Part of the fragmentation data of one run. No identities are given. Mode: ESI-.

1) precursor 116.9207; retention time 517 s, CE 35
ProductMz, RA
73.0292, 6
99.9255, 100
100.9257, 4

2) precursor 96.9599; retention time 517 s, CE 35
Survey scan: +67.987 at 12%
ProductMz, RA
52.0899, 3
57.3373, 3
61.4818, 3
75.2616, 3
77.5544, 3
78.9587, 38
79.9570, 50
80.7280, 3
86.5521, 3
96.9598, 100

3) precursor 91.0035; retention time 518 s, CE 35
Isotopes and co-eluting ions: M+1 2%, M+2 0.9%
ProductMz, RA
52.5745, 79
60.7746, 83
63.6256, 78
69.5535, 88
73.5373, 94
73.5396, 90
75.0630, 100
77.9375, 81
81.3750, 82
88.8121, 77

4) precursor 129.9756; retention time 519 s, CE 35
ProductMz, RA
52.0622, 2
58.8904, 2
61.9880, 100
88.0401, 4
98.9387, 3
99.9256, 3
100.9333, 9

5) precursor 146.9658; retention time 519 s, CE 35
ProductMz, RA
61.9880, 100
90.0572, 2
102.9320, 6
104.9241, 3
115.1101, 2
116.9520, 3
122.8452, 3

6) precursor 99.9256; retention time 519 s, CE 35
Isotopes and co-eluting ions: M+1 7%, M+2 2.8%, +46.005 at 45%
ProductMz, RA
63.5104, 33
71.3275, 31
72.0329, 32
80.7872, 33
95.6542, 42
99.9255, 100

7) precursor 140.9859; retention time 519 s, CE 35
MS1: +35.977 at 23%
ProductMz, RA
57.0347, 93
57.0654, 100
57.9410, 98
78.1020, 96
130.1580, 98

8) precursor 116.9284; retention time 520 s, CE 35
ProductMz, RA
59.0135, 1
73.0291, 5
99.9255, 100
100.9257, 4
116.9282, 72

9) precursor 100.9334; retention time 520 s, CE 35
ProductMz, RA
76.0388, 15
83.9306, 40
100.9333, 100

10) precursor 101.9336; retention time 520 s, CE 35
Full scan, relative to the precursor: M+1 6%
ProductMz, RA
50.9076, 60
69.9027, 68
76.9774, 63
101.9336, 100

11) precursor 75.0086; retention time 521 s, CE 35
ProductMz, RA
61.5154, 14
75.0085, 100

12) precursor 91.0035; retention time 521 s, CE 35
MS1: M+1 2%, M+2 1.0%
ProductMz, RA
53.2800, 85
58.2331, 100
58.4465, 81
59.1905, 85

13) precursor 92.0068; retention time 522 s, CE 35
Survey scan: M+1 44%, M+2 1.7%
ProductMz, RA
51.9654, 80
54.0773, 85
55.0544, 87
62.9030, 91
62.9221, 79
62.9335, 95
64.9792, 98
67.0257, 83
69.9137, 85
74.0608, 94
75.0536, 97
81.9553, 85
82.8991, 93
83.0971, 100

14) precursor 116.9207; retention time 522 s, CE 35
ProductMz, RA
59.0135, 1
73.0292, 4
99.9255, 100
100.9257, 4

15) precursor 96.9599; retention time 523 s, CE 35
ProductMz, RA
52.0005, 4
74.0695, 3
78.9588, 52
79.9570, 50
96.9598, 100

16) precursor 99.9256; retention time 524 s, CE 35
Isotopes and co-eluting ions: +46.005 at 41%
ProductMz, RA
50.0181, 100
74.0851, 93
88.9173, 82
93.1019, 99

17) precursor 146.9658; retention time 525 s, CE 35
ProductMz, RA
61.9880, 100
72.9999, 3
102.9318, 6
131.1551, 3
139.0484, 3

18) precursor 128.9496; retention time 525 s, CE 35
ProductMz, RA
52.4555, 4
58.8340, 4
58.8822, 4
61.4350, 4
67.2145, 5
70.1644, 4
80.4874, 4
85.5124, 4
88.9690, 4
97.9311, 6
98.9388, 100
112.6564, 4
116.6903, 4

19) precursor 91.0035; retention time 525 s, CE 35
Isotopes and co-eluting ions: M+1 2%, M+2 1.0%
ProductMz, RA
53.5575, 100
56.8720, 87
65.0323, 82
77.2245, 82

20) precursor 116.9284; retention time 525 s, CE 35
ProductMz, RA
71.0500, 1
73.0292, 3
99.9255, 100
100.9256, 4
116.9282, 77

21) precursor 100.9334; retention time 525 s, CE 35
ProductMz, RA
70.0620, 22
80.0434, 17
83.9305, 46
100.9333, 100

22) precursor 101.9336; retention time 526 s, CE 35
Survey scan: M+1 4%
ProductMz, RA
64.2545, 93
65.3744, 87
77.4050, 100
87.7313, 90
100.3188, 85

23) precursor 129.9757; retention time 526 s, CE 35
ProductMz, RA
61.9881, 100
71.0859, 2
88.0401, 6
98.9388, 3
100.9333, 11

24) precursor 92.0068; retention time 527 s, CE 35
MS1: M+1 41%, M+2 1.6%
ProductMz, RA
51.1051, 61
51.5420, 72
51.7978, 61
56.9420, 84
71.3191, 100
72.6239, 70

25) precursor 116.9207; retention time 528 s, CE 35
ProductMz, RA
59.0137, 1
71.0499, 1
73.0292, 5
89.0241, 1
99.9255, 100
100.9257, 3

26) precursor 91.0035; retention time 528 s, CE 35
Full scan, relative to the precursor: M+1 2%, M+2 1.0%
ProductMz, RA
52.9277, 87
66.4175, 96
66.9818, 100
74.4034, 89
74.7827, 83
75.4812, 82
85.4346, 86

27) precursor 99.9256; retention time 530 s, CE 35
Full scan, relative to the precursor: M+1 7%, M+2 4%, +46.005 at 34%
ProductMz, RA
50.9024, 63
57.0583, 56
74.7787, 62
99.9254, 100

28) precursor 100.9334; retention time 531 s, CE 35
ProductMz, RA
54.9787, 18
69.9039, 16
83.9307, 54
100.9333, 100

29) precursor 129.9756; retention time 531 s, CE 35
ProductMz, RA
52.0364, 2
61.9880, 100
88.0401, 6
98.9388, 3
100.9332, 11

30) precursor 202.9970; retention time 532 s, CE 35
ProductMz, RA
79.9571, 40
107.0373, 36
123.0450, 22
153.0426, 18
157.8669, 20
158.1896, 19
166.9340, 18
170.9991, 100

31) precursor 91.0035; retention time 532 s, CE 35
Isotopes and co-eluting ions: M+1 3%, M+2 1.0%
ProductMz, RA
51.4846, 85
51.5026, 73
54.0111, 92
64.5813, 100
66.8937, 85
75.2084, 90
85.6053, 83
86.3007, 91

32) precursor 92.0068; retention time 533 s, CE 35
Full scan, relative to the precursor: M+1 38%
ProductMz, RA
50.7404, 75
58.3254, 71
58.5041, 70
69.6656, 69
72.2210, 69
77.8272, 79
81.8317, 100

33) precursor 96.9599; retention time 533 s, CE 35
ProductMz, RA
55.9351, 5
78.9587, 50
79.9570, 48
81.9415, 4
96.9597, 100

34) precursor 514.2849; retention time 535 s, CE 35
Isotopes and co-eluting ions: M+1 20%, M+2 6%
ProductMz, RA
146.9605, 6
174.9556, 34
310.9318, 9
348.3932, 7
414.3509, 8
434.0603, 7
514.2832, 100

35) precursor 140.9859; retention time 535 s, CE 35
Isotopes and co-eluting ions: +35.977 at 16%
ProductMz, RA
56.0111, 75
57.4797, 79
63.2771, 98
76.9697, 95
95.6073, 80
112.5833, 100
117.2417, 90
117.5256, 87
127.7607, 80
129.4200, 92

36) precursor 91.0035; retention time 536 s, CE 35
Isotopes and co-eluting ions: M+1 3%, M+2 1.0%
ProductMz, RA
50.8747, 79
62.2309, 86
66.1304, 89
67.2978, 98
69.5340, 82
76.5802, 77
79.1145, 85
87.3667, 100

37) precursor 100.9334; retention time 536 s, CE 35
ProductMz, RA
54.9715, 18
71.9209, 18
83.9306, 43
100.9334, 100

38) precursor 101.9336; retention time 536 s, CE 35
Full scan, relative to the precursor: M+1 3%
ProductMz, RA
50.5952, 100
59.4677, 100
83.3324, 96
86.3744, 93

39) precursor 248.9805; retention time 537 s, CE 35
ProductMz, RA
58.9303, 3
68.9954, 40
79.9571, 6
84.9903, 4
96.9599, 4
112.9852, 100

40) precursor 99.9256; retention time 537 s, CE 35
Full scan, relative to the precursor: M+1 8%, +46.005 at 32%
ProductMz, RA
61.0834, 91
61.8854, 76
62.5933, 64
64.4376, 82
71.7825, 72
80.3527, 72
99.9253, 100

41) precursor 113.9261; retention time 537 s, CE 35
ProductMz, RA
68.9954, 100
97.9312, 9
113.9259, 12

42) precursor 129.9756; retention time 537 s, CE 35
ProductMz, RA
51.9480, 2
61.9881, 100
67.9662, 2
75.9223, 2
85.0293, 2
88.0401, 6
93.1076, 2
98.9390, 3
100.9332, 12

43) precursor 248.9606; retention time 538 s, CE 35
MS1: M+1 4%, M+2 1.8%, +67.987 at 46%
ProductMz, RA
68.9955, 38
79.9571, 4
90.9934, 3
112.9853, 100

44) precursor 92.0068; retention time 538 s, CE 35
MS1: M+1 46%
ProductMz, RA
56.4168, 100
61.3016, 75
62.4874, 75
65.3226, 94
78.0317, 82

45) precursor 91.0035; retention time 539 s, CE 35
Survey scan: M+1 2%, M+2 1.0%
ProductMz, RA
51.4717, 99
55.7007, 100
59.1204, 80
69.8920, 90
73.6236, 89
84.5879, 81

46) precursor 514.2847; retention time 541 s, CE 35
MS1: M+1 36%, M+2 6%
ProductMz, RA
57.9696, 9
61.9881, 9
62.9638, 12
78.9587, 11
104.9550, 7
109.0299, 8
131.1381, 7
151.0204, 7
174.9559, 29
187.7924, 7
232.1919, 7
242.9426, 12
247.7294, 8
514.2842, 100

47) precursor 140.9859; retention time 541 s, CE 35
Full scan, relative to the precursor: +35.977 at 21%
ProductMz, RA
76.8958, 98
76.9697, 98
94.9480, 100

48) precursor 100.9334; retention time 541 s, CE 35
ProductMz, RA
52.2343, 16
53.0980, 16
57.3249, 15
62.3728, 17
67.4819, 17
69.7433, 16
76.2703, 15
83.9306, 52
100.9333, 100

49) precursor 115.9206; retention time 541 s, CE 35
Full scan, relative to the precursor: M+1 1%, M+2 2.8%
ProductMz, RA
51.7032, 2
73.2665, 3
83.9306, 4
87.4152, 3
91.8145, 3
99.9255, 100
103.5870, 3
115.9204, 75

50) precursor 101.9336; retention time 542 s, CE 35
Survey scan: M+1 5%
ProductMz, RA
50.0079, 84
53.1703, 88
61.0395, 100
65.6935, 94
70.6460, 87
87.3647, 88

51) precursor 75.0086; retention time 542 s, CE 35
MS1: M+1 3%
ProductMz, RA
61.7444, 22
75.0085, 100

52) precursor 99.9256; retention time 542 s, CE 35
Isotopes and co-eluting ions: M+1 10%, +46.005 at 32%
ProductMz, RA
52.0226, 50
83.1001, 49
97.0724, 61
99.9256, 100

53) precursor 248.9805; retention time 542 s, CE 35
ProductMz, RA
68.9955, 22
79.9570, 4
92.9196, 7
112.9853, 100
149.9675, 6
149.9748, 8
149.9832, 6
149.9915, 8
149.9988, 7
150.0072, 5
189.1044, 5
192.0376, 4
200.0903, 4

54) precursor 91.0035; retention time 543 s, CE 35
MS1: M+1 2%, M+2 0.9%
ProductMz, RA
53.1824, 91
58.1069, 90
62.5191, 100
73.5163, 91

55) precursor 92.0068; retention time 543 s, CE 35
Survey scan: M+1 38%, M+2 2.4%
ProductMz, RA
54.1710, 81
56.2232, 100
58.5405, 74
62.3310, 69
73.2942, 66
76.3085, 82
76.7083, 79
76.7527, 79
79.3462, 67
85.4791, 85

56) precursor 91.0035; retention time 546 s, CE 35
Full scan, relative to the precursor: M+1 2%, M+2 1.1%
ProductMz, RA
54.2663, 67
66.6357, 64
67.1513, 100
69.9523, 72
82.1936, 68

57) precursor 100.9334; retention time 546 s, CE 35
ProductMz, RA
51.5670, 21
69.7388, 23
69.8699, 21
94.1918, 23
100.9333, 100

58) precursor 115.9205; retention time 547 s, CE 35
ProductMz, RA
51.6652, 3
68.7435, 4
97.9313, 3
99.9255, 100
107.5247, 3
115.9203, 67

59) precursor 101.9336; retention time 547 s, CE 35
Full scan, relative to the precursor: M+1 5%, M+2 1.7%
ProductMz, RA
56.5389, 100
64.7916, 83
67.4052, 82
83.9307, 97

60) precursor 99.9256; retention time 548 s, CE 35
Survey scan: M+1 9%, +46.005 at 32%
ProductMz, RA
54.2504, 94
73.7829, 88
76.5123, 88
95.2980, 100

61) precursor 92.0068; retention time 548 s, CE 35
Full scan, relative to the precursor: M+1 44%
ProductMz, RA
50.3477, 90
51.7795, 79
56.2460, 100
57.0421, 82
57.3103, 84
58.0839, 75
58.6829, 95
59.1275, 85
66.4013, 81
72.5439, 77
75.2873, 87

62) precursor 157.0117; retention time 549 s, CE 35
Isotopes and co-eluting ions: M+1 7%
ProductMz, RA
56.6754, 4
58.3534, 3
63.9034, 3
64.2834, 4
78.2834, 3
89.0241, 100
109.0231, 3
132.5478, 3
149.4392, 3

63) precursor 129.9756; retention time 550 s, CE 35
ProductMz, RA
50.9847, 2
61.9880, 100
62.9189, 2
88.0401, 8
98.9389, 2
100.9333, 2

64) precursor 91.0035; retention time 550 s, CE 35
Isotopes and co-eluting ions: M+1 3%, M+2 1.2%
ProductMz, RA
54.0691, 82
55.8744, 92
60.5875, 85
68.0546, 100
69.5922, 88

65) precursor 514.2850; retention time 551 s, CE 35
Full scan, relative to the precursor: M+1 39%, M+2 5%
ProductMz, RA
60.0571, 13
68.0248, 13
122.8374, 13
172.0100, 17
215.7592, 14
230.0558, 13
253.8896, 13
255.7918, 16
350.8500, 13
514.2835, 100

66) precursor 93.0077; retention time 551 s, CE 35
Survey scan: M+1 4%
ProductMz, RA
77.7009, 83
87.6304, 100

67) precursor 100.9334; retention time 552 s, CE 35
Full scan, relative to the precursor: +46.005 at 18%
ProductMz, RA
53.3472, 58
55.1606, 67
68.6591, 58
68.6613, 64
73.1480, 72
80.1393, 59
85.6585, 63
91.5600, 65
97.3538, 66
100.9332, 100

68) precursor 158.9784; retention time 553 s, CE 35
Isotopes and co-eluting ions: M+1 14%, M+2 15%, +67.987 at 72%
ProductMz, RA
56.0178, 23
59.0138, 23
102.9883, 100
130.9833, 56

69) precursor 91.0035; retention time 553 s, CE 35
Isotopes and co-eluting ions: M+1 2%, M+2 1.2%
ProductMz, RA
50.5662, 100
53.9591, 83
61.4231, 88
64.5610, 83
67.6876, 87
74.0380, 84
76.8330, 81

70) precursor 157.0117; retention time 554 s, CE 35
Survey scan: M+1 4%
ProductMz, RA
56.6524, 3
63.7709, 3
81.3806, 3
89.0241, 100
94.1473, 3
124.3647, 3
125.0231, 3
144.4861, 3

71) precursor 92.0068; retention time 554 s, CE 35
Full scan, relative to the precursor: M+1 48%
ProductMz, RA
50.3896, 100
52.1480, 92
52.8283, 99
53.2650, 95
66.0215, 96
67.4610, 92
68.8615, 85
80.8641, 91
80.8883, 94

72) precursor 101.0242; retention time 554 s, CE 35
ProductMz, RA
50.0489, 85
50.2892, 93
51.6834, 81
52.0087, 90
52.3481, 100
56.5123, 99
81.8174, 97
90.3718, 88
93.4931, 82
97.6128, 100

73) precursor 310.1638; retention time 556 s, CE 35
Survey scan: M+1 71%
ProductMz, RA
52.9554, 7
146.9609, 10
159.0713, 5
174.9557, 16
181.1595, 27
183.0118, 7
224.0899, 6
224.1649, 7
225.1493, 21
236.1638, 7
242.1758, 82
264.1579, 100
274.9895, 6
287.0924, 6

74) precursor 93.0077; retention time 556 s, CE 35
ProductMz, RA
51.4482, 83
52.0524, 90
58.9024, 84
58.9307, 100
59.1358, 74
63.1098, 94

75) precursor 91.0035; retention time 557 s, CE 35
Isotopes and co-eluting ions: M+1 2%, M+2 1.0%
ProductMz, RA
72.5124, 100
79.6933, 97

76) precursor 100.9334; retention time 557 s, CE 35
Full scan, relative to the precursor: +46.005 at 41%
ProductMz, RA
50.5560, 94
57.4377, 100
84.2810, 86

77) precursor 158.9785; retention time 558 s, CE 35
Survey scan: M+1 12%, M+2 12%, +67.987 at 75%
ProductMz, RA
73.0261, 17
102.9884, 100
108.9714, 17
130.9046, 18
130.9834, 73

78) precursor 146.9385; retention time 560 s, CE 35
ProductMz, RA
50.4283, 98
51.2806, 91
55.8305, 94
58.0449, 88
58.5075, 78
61.4871, 94
62.2121, 86
65.6814, 96
73.4058, 93
114.9088, 83
129.1204, 100

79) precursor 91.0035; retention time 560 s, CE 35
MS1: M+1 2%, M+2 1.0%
ProductMz, RA
56.5609, 78
57.3060, 93
60.8410, 97
63.0723, 84
65.2121, 86
73.8475, 91
87.6092, 100

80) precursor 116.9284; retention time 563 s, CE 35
ProductMz, RA
55.9542, 3
73.0292, 9
99.9255, 100
100.9258, 5
116.9281, 72

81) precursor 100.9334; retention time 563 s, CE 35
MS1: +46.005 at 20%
ProductMz, RA
58.7043, 60
79.5457, 54
89.3593, 57
100.9334, 100

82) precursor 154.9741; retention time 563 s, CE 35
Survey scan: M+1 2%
ProductMz, RA
51.4704, 5
66.9942, 100
73.3299, 6
73.9911, 6
74.2742, 6
102.7069, 6
110.9840, 71
111.2986, 6
126.3223, 6
129.6241, 6
140.5975, 6

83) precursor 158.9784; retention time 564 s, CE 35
ProductMz, RA
53.9727, 30
59.0136, 31
69.9216, 29
102.9886, 83
130.9836, 100
151.8796, 27

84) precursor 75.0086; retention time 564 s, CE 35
ProductMz, RA
64.2714, 19
75.0084, 100

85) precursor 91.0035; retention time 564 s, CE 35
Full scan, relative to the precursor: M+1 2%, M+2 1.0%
ProductMz, RA
57.8848, 81
65.4950, 88
67.1958, 91
69.6396, 89
69.6416, 100
81.2032, 88

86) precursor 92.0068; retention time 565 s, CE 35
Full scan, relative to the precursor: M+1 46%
ProductMz, RA
51.3671, 100

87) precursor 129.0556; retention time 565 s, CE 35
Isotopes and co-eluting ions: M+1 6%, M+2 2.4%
ProductMz, RA
58.0084, 7
61.9446, 7
61.9881, 21
84.9847, 11
85.0292, 10
98.9388, 100
108.0686, 8

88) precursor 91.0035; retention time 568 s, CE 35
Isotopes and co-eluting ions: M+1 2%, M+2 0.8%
ProductMz, RA
50.8859, 96
65.6556, 100
74.0790, 83
80.6651, 83
82.3747, 78

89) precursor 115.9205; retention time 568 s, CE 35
ProductMz, RA
50.0271, 2
68.0760, 3
72.0452, 4
83.9307, 3
97.9308, 3
99.9255, 100
115.9203, 71

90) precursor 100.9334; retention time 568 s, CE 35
ProductMz, RA
83.9305, 41
92.0099, 13
100.9333, 100

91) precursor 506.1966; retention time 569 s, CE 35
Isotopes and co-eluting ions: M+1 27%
ProductMz, RA
100.9333, 100
115.9204, 1
130.9438, 49

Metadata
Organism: Homo sapiens
Mass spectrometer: Thermo Fusion Tribrid Orbitrap
Treatment: none (non-IBD control)
Material: colon biopsy
Clinical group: non-IBD control
This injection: chromatography: Reversed phase; ACQUITY UPLC CSH C18 (100 x 1 mm, 1.7 um); factor: Control; sample source: Biopsy
Dataset: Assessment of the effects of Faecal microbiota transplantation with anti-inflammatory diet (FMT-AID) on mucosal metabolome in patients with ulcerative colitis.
